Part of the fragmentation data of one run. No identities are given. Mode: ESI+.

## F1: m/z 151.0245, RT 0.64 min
```
68.9814;100
110.0087;43
128.0183;32
66.0182;31
86.9937;30
82.0135;24
96.9894;19
69.9823;15
70.9795;12
112.0068;11
111.0067;9
88.9922;8
71.0087;4
87.9934;4
84.9691;4
```

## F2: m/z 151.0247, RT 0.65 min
```
68.9813;100
110.0081;52
66.0184;40
82.0130;31
86.9927;20
128.0188;20
69.9814;15
70.9790;12
96.9842;7
83.0122;6
129.0205;5
130.0176;5
87.9979;4
112.0082;4
88.9897;4
84.0098;3
111.0136;3
104.9989;3
```

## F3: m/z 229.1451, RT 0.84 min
```
142.0850;100
70.0656;96
143.0895;17
124.0736;15
95.0622;12
116.0695;9
114.0980;8
68.0515;8
114.0564;8
96.0815;7
170.0799;6
183.0751;6
69.0413;5
71.0640;5
81.0479;5
```

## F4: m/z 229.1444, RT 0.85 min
```
142.0853;100
70.0650;79
114.0552;16
114.0891;11
58.0635;11
96.0774;9
124.0754;7
143.0888;6
116.0681;6
121.0613;5
60.0816;4
81.0444;4
166.0969;4
153.0846;4
140.1149;4
```

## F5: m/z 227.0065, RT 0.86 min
```
142.0862;100
70.0650;57
60.0828;16
114.0554;8
170.0783;7
98.0590;6
225.0124;5
84.0850;4
```

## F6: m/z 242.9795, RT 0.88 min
```
241.1552;100
196.1000;16
113.0381;9
99.0540;8
85.0664;6
58.0695;6
128.1064;6
114.0558;6
69.0339;5
136.0801;5
241.2841;5
```

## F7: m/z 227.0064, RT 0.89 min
```
142.0878;100
70.0634;89
210.0413;37
114.0557;15
136.0363;12
122.0237;12
167.0696;11
123.0065;10
60.0824;9
96.0821;9
124.0749;8
84.0829;7
169.0131;7
94.0365;7
109.0320;7
71.0474;6
125.0229;6
130.0670;6
```

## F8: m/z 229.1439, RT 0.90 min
```
142.0849;100
70.0646;87
124.0772;15
114.0591;14
143.0890;10
210.0441;8
170.0780;7
116.0691;7
58.0674;6
114.0944;6
98.0611;5
71.0693;5
136.0293;4
99.0740;4
210.1842;4
140.0316;4
164.0354;4
127.0108;4
```

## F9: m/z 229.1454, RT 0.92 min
```
142.0861;100
70.0650;70
143.0898;12
124.0779;11
96.0811;10
114.0546;10
210.0459;8
60.0812;7
97.0914;7
182.0430;6
94.0462;6
183.0859;6
166.0432;5
98.0639;5
170.0857;4
192.0361;4
82.0291;4
126.0894;4
```

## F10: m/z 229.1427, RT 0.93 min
```
142.0849;100
70.0645;84
114.0580;11
124.0747;11
210.0378;10
143.0896;8
167.0687;7
69.0415;7
116.0693;6
164.0350;6
96.0757;5
114.1003;4
123.0046;4
112.0326;4
138.0624;4
137.0598;4
144.0924;4
194.0822;4
```

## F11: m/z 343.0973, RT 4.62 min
```
177.0549;100
145.0283;31
178.0589;13
149.0591;5
146.0340;4
```

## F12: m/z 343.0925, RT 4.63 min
```
177.0548;100
145.0286;27
178.0587;13
117.0340;4
146.0295;3
```

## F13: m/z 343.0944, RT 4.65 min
```
177.0545;100
145.0278;32
178.0581;11
117.0320;3
```

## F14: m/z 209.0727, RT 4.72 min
```
95.0119;100
145.0647;15
91.0535;15
117.0693;13
173.0590;12
96.0157;7
79.0528;7
119.0897;6
71.0490;6
115.0599;5
```

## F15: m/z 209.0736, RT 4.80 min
```
95.0124;100
91.0557;15
117.0685;13
145.0635;11
115.0573;6
96.0131;5
79.0520;5
173.0535;4
121.0214;4
```

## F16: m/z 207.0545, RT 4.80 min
```
95.0125;100
91.0528;24
145.0648;17
117.0718;16
77.0366;16
119.0493;15
115.0568;12
118.0506;12
76.0296;10
150.0371;10
107.0813;9
121.0680;8
173.0595;8
132.0210;5
175.0342;5
```

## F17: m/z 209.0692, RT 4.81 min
```
95.0138;100
145.0664;21
173.0575;17
117.0690;17
91.0544;16
115.0559;11
129.0781;9
77.0386;7
96.0187;7
146.0652;6
119.0825;5
```

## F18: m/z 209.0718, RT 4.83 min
```
95.0124;100
145.0671;26
117.0682;24
91.0557;13
115.0534;9
173.0623;9
135.0790;8
79.0550;7
65.0401;5
120.0718;5
```

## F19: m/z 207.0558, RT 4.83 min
```
95.0128;100
91.0544;52
117.0687;16
145.0664;15
147.0414;13
179.0691;10
173.0562;9
119.0458;8
148.0471;7
135.0792;7
115.0572;6
149.0267;6
83.0459;5
145.0260;5
```

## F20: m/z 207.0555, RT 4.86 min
```
95.0131;100
119.0500;33
91.0525;29
173.0630;19
117.0661;15
115.0541;9
145.0648;8
149.0239;7
120.0487;7
109.1043;6
131.0436;6
133.0272;6
147.0435;6
179.0727;6
90.0475;6
```

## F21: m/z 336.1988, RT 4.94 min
```
201.0765;100
155.0704;41
101.0603;32
183.0684;20
113.0586;19
203.1794;17
141.0559;16
85.0642;15
219.0857;15
81.0694;11
95.0522;11
83.0480;10
202.0756;8
147.1177;7
102.0718;7
137.0581;7
183.1196;7
97.0259;6
```

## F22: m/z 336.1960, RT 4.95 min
```
201.0756;100
101.0599;40
155.0693;39
183.0655;29
203.1807;15
85.0628;14
147.1141;14
202.0812;12
219.0887;10
81.0697;10
123.0438;10
97.0272;9
137.0571;8
113.0593;8
141.0547;8
156.0728;7
113.0234;6
206.1198;6
```

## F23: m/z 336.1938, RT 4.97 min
```
201.0731;100
101.0601;59
155.0678;34
183.0673;15
141.0549;14
203.1799;11
137.0585;11
219.0923;10
85.0621;10
97.0671;9
202.0835;8
83.0475;8
113.0595;8
123.0385;7
184.0698;7
147.1145;7
97.0309;6
113.0243;6
```

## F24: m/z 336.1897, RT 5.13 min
```
201.0766;100
101.0588;55
155.0686;43
183.0657;23
137.0604;15
219.0890;13
81.0678;11
165.0573;11
113.0607;11
202.0793;10
83.0484;9
156.0727;8
141.0539;8
85.0658;7
123.0443;7
95.0498;7
184.0681;6
205.1291;6
```

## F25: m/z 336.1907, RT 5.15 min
```
201.0765;100
155.0715;39
101.0589;36
183.0653;29
137.0603;18
202.0787;14
123.0424;14
113.0583;13
165.0531;13
141.0553;13
81.0686;9
83.0480;8
109.0608;8
85.0660;7
97.0659;6
95.0474;5
219.1139;5
97.0282;5
```

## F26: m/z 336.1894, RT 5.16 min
```
201.0750;100
101.0607;40
183.0618;35
155.0705;31
137.0596;15
141.0526;12
113.0608;11
219.0858;11
202.0818;11
85.0671;9
81.0710;9
165.0536;9
83.0484;8
97.0619;7
206.1303;6
97.0310;6
109.0645;6
95.0481;5
```

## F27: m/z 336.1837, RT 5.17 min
```
201.0760;100
101.0592;53
155.0712;33
183.0664;19
219.0844;14
85.0634;13
123.0426;11
113.0582;10
137.0601;10
141.0556;9
83.0482;9
81.0680;8
202.0809;6
177.0486;6
156.0775;5
97.0661;5
165.0547;5
97.0294;5
```

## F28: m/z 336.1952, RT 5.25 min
```
201.0757;100
155.0707;48
101.0589;47
183.0650;32
141.0534;16
219.0865;16
123.0421;13
113.0612;13
85.0662;12
137.0593;11
81.0696;10
165.0518;9
202.0777;8
97.0279;6
97.0641;6
102.0642;5
156.0705;5
83.0103;5
```

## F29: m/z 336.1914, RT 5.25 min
```
201.0751;100
101.0587;36
155.0697;33
183.0658;18
113.0606;17
202.0803;11
137.0604;9
165.0555;9
81.0686;8
141.0560;8
83.0517;7
219.0875;7
85.0651;6
97.0274;6
109.0644;6
97.0638;5
123.0437;5
95.0496;5
```

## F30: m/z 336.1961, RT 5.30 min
```
201.0758;100
155.0706;38
101.0586;30
85.0648;23
113.0597;22
183.0657;22
141.0534;17
219.0873;10
81.0675;9
137.0588;9
123.0440;8
97.0281;7
202.0800;7
97.0661;5
83.0496;5
95.0483;4
109.0678;4
165.0597;4
```

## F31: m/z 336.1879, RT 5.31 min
```
201.0760;100
155.0710;30
183.0634;27
101.0581;21
113.0590;14
141.0566;14
85.0635;11
219.0858;8
137.0591;7
123.0425;7
97.0655;7
165.0541;7
83.0487;7
125.0573;7
202.0780;6
95.0490;6
97.0289;6
81.0671;4
```

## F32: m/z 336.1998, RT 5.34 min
```
201.0760;100
155.0690;39
113.0596;24
183.0652;23
101.0585;20
141.0536;20
85.0637;13
202.0788;11
219.0855;9
97.0656;8
123.0450;8
137.0597;8
165.0527;8
156.0711;6
95.0494;6
81.0703;6
83.0487;5
97.0320;5
```

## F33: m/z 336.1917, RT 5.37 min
```
201.0750;100
155.0697;34
113.0584;25
85.0635;22
183.0628;21
141.0531;17
101.0589;16
219.0807;10
202.0830;10
97.0278;7
95.0497;7
137.0583;6
165.0541;6
81.0695;5
156.0737;4
109.0655;4
83.0543;3
97.0697;3
```

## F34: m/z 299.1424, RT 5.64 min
```
83.0491;100
155.0707;15
97.0291;14
85.0655;9
137.0571;9
71.0740;8
97.0692;8
201.0741;8
113.0567;8
81.0664;7
165.0605;6
155.1190;6
141.0569;6
235.0795;6
153.0934;6
```

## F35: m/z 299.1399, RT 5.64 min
```
83.0495;100
85.0644;13
97.0276;11
84.0530;11
95.0488;11
123.0455;10
113.0580;10
86.0675;9
97.0634;8
168.0621;6
137.0651;6
81.0662;6
99.0439;6
141.0528;6
201.0793;6
155.0714;5
```

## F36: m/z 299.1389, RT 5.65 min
```
83.0489;100
85.0677;18
97.0297;16
109.0644;11
201.0787;9
97.0590;8
155.0705;7
84.0550;6
69.0704;6
123.0436;6
183.0619;6
95.0451;6
125.0578;6
113.0611;5
```

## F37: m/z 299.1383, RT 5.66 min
```
83.0489;100
85.0645;26
113.0595;13
97.0286;12
155.0650;11
84.0538;9
183.0720;9
123.0419;7
141.0553;7
123.0626;6
97.0633;6
165.0600;6
95.0516;5
201.0818;5
71.0474;4
137.0620;4
145.0990;4
```

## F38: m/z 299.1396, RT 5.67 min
```
83.0491;100
85.0650;13
155.0679;11
97.0293;10
123.0414;9
137.0616;7
141.0494;6
84.0532;6
95.0494;5
183.0793;5
109.0794;4
71.0492;4
97.0634;4
165.0569;4
201.0783;4
147.0882;4
163.0718;4
91.0543;3
```

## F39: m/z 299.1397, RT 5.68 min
```
83.0494;100
85.0638;39
155.0692;24
97.0294;15
113.0571;11
123.0452;11
137.0609;10
81.0703;9
84.0505;9
95.0473;8
165.0531;8
183.0647;7
163.0687;7
201.0752;6
141.0538;6
105.0685;5
101.0636;4
177.0634;4
```

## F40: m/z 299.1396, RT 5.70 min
```
83.0487;100
85.0650;22
97.0284;12
155.0687;12
123.0490;9
137.0609;7
113.0581;5
84.0497;5
97.0636;5
183.0671;4
101.0607;4
109.0650;4
141.0519;4
81.0671;3
```

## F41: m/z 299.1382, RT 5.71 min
```
83.0479;100
85.0655;31
97.0279;19
155.0700;9
113.0599;7
141.0569;7
201.0743;7
123.0434;6
183.0682;6
84.0495;6
137.0618;5
97.0609;3
67.0611;3
95.0497;3
```

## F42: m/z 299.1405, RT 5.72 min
```
83.0482;100
85.0630;22
155.0717;13
97.0292;10
183.0634;7
123.0424;7
81.0697;6
137.0569;6
84.0550;6
141.0530;5
95.0477;5
113.0583;5
101.0634;5
97.0679;4
119.0914;4
156.0667;3
```

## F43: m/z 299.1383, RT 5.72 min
```
83.0491;100
97.0284;14
85.0662;12
137.0594;10
155.0679;9
113.0604;7
123.0415;6
183.0637;4
95.0516;4
97.0668;4
101.0673;4
141.0544;4
84.0532;3
```

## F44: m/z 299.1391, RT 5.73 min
```
83.0492;100
85.0641;25
97.0291;14
84.0520;13
155.0700;12
97.0641;7
123.0478;7
183.0628;7
141.0563;6
95.0488;6
201.0742;6
113.0580;6
137.0610;5
81.0701;4
81.0888;4
109.0671;4
184.0640;3
```

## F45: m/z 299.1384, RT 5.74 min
```
83.0485;100
97.0277;17
85.0652;16
155.0684;11
113.0594;8
137.0585;8
183.0623;8
95.0501;7
84.0529;7
165.0529;6
201.0751;5
81.0712;5
141.0536;5
97.0644;5
123.0431;4
```

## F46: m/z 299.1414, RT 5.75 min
```
83.0485;100
85.0628;24
155.0717;15
97.0256;11
113.0585;9
95.0480;7
141.0550;6
97.0652;6
99.0437;5
123.0427;5
137.0583;5
124.0480;4
201.0979;4
84.0521;4
81.0346;4
119.0504;3
109.0656;3
181.1388;3
```

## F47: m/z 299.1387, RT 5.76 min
```
83.0488;100
85.0636;28
155.0665;12
97.0304;11
97.0660;9
123.0448;7
141.0538;7
84.0536;7
95.0498;6
113.0583;6
201.0776;6
137.0622;5
```

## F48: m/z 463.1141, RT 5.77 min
```
343.0812;100
313.0724;71
367.0870;54
427.1013;40
287.0529;35
409.0873;30
397.0957;23
344.0876;22
303.0484;19
314.0760;14
445.1113;14
379.0778;13
410.0935;13
368.0819;11
428.1211;11
381.0992;10
353.1009;9
391.0813;9
```

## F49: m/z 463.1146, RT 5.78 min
```
343.0785;100
313.0710;66
367.0771;45
409.0850;34
427.1002;30
397.0909;25
391.0797;19
344.0846;19
445.1119;16
314.0765;16
287.0602;16
410.0959;13
303.0478;12
428.1038;11
379.0710;10
381.0930;8
380.0801;8
288.0532;7
```

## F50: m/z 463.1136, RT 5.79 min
```
343.0799;100
313.0687;89
367.0828;54
409.0909;45
427.1049;37
397.0868;30
344.0807;22
314.0726;18
445.1143;15
287.0572;15
353.0995;14
428.1021;13
368.0861;12
391.0786;12
379.0841;10
303.0512;10
410.0908;9
301.0720;9
```

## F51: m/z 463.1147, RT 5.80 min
```
343.0788;100
313.0704;82
367.0826;49
409.0923;41
427.1032;36
344.0849;21
397.0929;16
314.0739;14
379.0865;13
287.0577;11
445.1115;11
353.1013;11
368.0859;10
410.0975;9
398.0956;9
428.1143;8
381.0958;8
303.0564;8
```

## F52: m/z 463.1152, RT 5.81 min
```
343.0798;100
313.0701;97
367.0807;53
427.1029;39
409.0901;36
397.0916;20
314.0718;19
344.0827;19
445.1113;17
368.0823;16
379.0746;16
428.1093;12
391.0822;11
353.1020;10
381.1018;10
410.1012;9
398.0941;9
287.0558;8
```

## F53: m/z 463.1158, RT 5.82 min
```
343.0818;100
313.0711;84
367.0785;49
427.1000;31
409.0883;30
397.0899;21
368.0840;14
314.0734;14
391.0716;14
344.0776;13
428.1048;12
353.0991;12
445.1144;11
410.0953;9
287.0570;9
379.0773;9
381.0955;7
446.1171;5
```

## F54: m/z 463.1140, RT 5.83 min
```
343.0793;100
313.0705;81
367.0838;54
427.1037;37
409.0893;33
397.0921;23
344.0849;20
314.0714;17
368.0821;15
445.1088;15
381.0919;13
427.1674;12
410.0952;11
428.1040;10
353.0995;10
391.0776;10
398.0910;8
303.0542;7
```

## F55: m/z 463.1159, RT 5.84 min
```
343.0814;100
313.0687;76
367.0795;50
409.0915;43
427.0995;34
397.0902;22
344.0824;18
314.0770;16
368.0812;14
353.0988;13
445.1089;12
428.1042;11
410.0949;10
379.0798;9
391.0805;9
381.0910;7
287.0577;6
339.0904;5
```

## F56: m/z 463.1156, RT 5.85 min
```
343.0800;100
313.0703;88
367.0791;62
409.0922;50
427.1028;42
344.0836;24
397.0911;20
314.0739;15
445.1156;13
353.1024;13
379.0798;12
410.0902;10
391.0817;10
428.1112;10
381.0971;9
368.0847;8
303.0487;7
301.0680;6
```

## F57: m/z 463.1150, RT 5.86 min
```
343.0812;100
313.0704;86
367.0786;57
409.0930;43
427.1019;40
344.0821;21
397.0894;20
314.0733;17
368.0844;15
379.0798;13
445.1061;11
428.1057;11
381.0968;10
410.0968;10
391.0763;9
353.1041;8
301.0677;8
303.0481;6
```

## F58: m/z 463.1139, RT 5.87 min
```
343.0808;100
313.0699;94
367.0775;62
427.1009;39
409.0931;32
344.0811;20
397.0906;18
314.0736;17
368.0800;15
445.1158;14
379.0789;12
391.0778;10
353.1017;10
428.1090;10
303.0519;7
410.0953;7
381.1008;5
301.0734;5
```

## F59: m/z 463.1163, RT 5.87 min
```
343.0817;100
313.0699;83
367.0815;57
409.0894;46
427.1049;44
397.0876;21
344.0819;21
314.0739;18
445.1094;14
353.0991;13
379.0803;12
368.0814;11
428.1049;9
391.0798;9
410.1049;8
381.0924;8
303.0521;7
325.0710;6
```

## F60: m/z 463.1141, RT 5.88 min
```
343.0783;100
313.0699;87
367.0807;49
427.1010;38
409.0908;37
445.1113;20
397.0906;19
344.0838;18
314.0743;15
368.0867;11
428.1014;11
391.0812;9
353.1032;9
379.0798;9
410.1043;8
381.0951;8
398.0891;6
325.0626;5
```

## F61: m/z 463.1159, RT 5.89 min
```
343.0799;100
313.0704;83
367.0803;52
409.0875;41
427.1023;34
344.0836;21
397.0911;21
379.0785;15
314.0725;14
353.0968;13
368.0841;12
445.1179;10
410.0970;9
428.1047;9
391.0832;9
381.0987;8
398.0948;8
301.0659;6
```

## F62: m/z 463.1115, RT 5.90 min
```
343.0815;100
313.0688;95
367.0793;57
409.0907;43
427.1029;41
397.0922;25
344.0840;23
410.0961;13
314.0710;13
445.1147;13
379.0777;12
353.1057;11
368.0817;11
428.0986;10
391.0866;10
381.0905;8
287.0525;6
354.1092;5
```

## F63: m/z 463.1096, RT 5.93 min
```
343.0813;100
313.0699;84
367.0788;58
409.0869;49
427.1012;42
344.0808;25
397.0921;24
445.1135;18
314.0738;15
368.0848;13
410.0941;11
353.1022;11
428.1043;10
379.0779;10
391.0855;9
381.0986;8
463.1133;6
287.0566;5
```

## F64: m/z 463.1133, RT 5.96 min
```
343.0824;100
313.0705;80
367.0812;58
427.0995;38
409.0897;34
344.0836;19
314.0746;17
397.0930;16
368.0850;13
445.1139;13
428.1074;12
410.0928;11
379.0786;11
353.0995;10
391.0816;9
381.0972;7
301.0719;5
287.0513;5
```

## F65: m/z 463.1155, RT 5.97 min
```
343.0810;100
313.0719;73
367.0826;49
409.0924;39
427.1036;33
397.1003;21
344.0871;17
314.0741;15
445.1144;12
368.0847;11
428.1039;10
379.0789;10
391.0836;9
410.0952;8
353.1016;7
398.0970;7
287.0541;5
381.0887;5
```

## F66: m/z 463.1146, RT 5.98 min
```
343.0804;100
313.0695;74
367.0799;53
427.1022;38
409.0918;36
397.0919;19
344.0815;18
314.0701;17
445.1108;13
428.1021;12
353.1013;11
368.0820;11
410.0899;11
391.0836;10
379.0796;9
381.0951;9
287.0605;5
301.0691;5
```

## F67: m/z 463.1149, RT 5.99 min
```
343.0796;100
313.0703;79
367.0805;53
409.0923;39
427.1003;39
397.0885;20
344.0811;18
445.1115;15
314.0731;13
368.0850;12
428.1051;11
379.0806;11
353.1036;10
410.0951;9
391.0797;8
381.1030;7
287.0534;6
398.0934;6
```

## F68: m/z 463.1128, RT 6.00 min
```
343.0808;100
313.0696;80
367.0807;52
409.0920;38
427.0993;36
397.0936;18
344.0852;18
445.1105;13
314.0764;12
379.0824;11
410.0949;11
353.1012;10
428.1047;10
368.0797;9
391.0789;9
381.0959;8
398.0909;6
325.0681;5
```

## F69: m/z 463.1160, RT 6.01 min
```
343.0796;100
313.0705;93
367.0806;60
427.1011;43
409.0915;39
397.0883;24
344.0835;19
314.0749;17
445.1097;15
379.0775;14
368.0851;11
410.0928;10
391.0805;10
353.1010;9
428.1049;8
287.0588;7
381.1006;6
398.0956;5
```

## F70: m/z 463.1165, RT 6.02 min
```
343.0816;100
313.0717;91
367.0818;59
427.1006;45
409.0915;38
397.0885;25
344.0814;19
314.0734;17
445.1139;16
379.0782;13
368.0828;12
391.0809;11
410.0903;11
353.1090;10
428.1067;8
287.0563;7
380.0886;6
381.1037;6
```

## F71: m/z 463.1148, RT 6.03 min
```
343.0808;100
313.0712;89
367.0817;61
409.0906;46
427.1029;44
397.0926;25
344.0829;24
445.1129;15
314.0725;15
368.0816;12
428.0999;11
353.1032;11
410.0920;11
381.0971;11
391.0794;11
287.0535;10
379.0832;10
398.0964;7
```

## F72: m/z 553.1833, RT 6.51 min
```
177.0538;100
339.1004;11
178.0594;11
207.0707;7
179.0678;7
183.0937;6
321.0937;6
149.0681;6
195.0754;5
340.1227;5
179.1030;4
163.0428;4
```

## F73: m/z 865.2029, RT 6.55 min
```
433.1111;100
434.1149;31
271.0516;17
842.8879;9
435.1055;8
668.2111;5
```

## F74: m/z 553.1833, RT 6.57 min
```
177.0547;100
339.1017;16
178.0578;11
179.0685;11
321.1022;5
482.3613;3
479.4430;3
```

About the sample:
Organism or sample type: Eremophila pterocarpa
MS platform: micrOTOF-Q II
Preparation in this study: Leaf material extracted (weight normalised), 50% acetonitrile extract, LC-MS/MS on micrOTOF-Q II, used for feature-based molecular networking.
Sample: material: leaf extract; phylogenetic clade: h10; setting: eremean
Title: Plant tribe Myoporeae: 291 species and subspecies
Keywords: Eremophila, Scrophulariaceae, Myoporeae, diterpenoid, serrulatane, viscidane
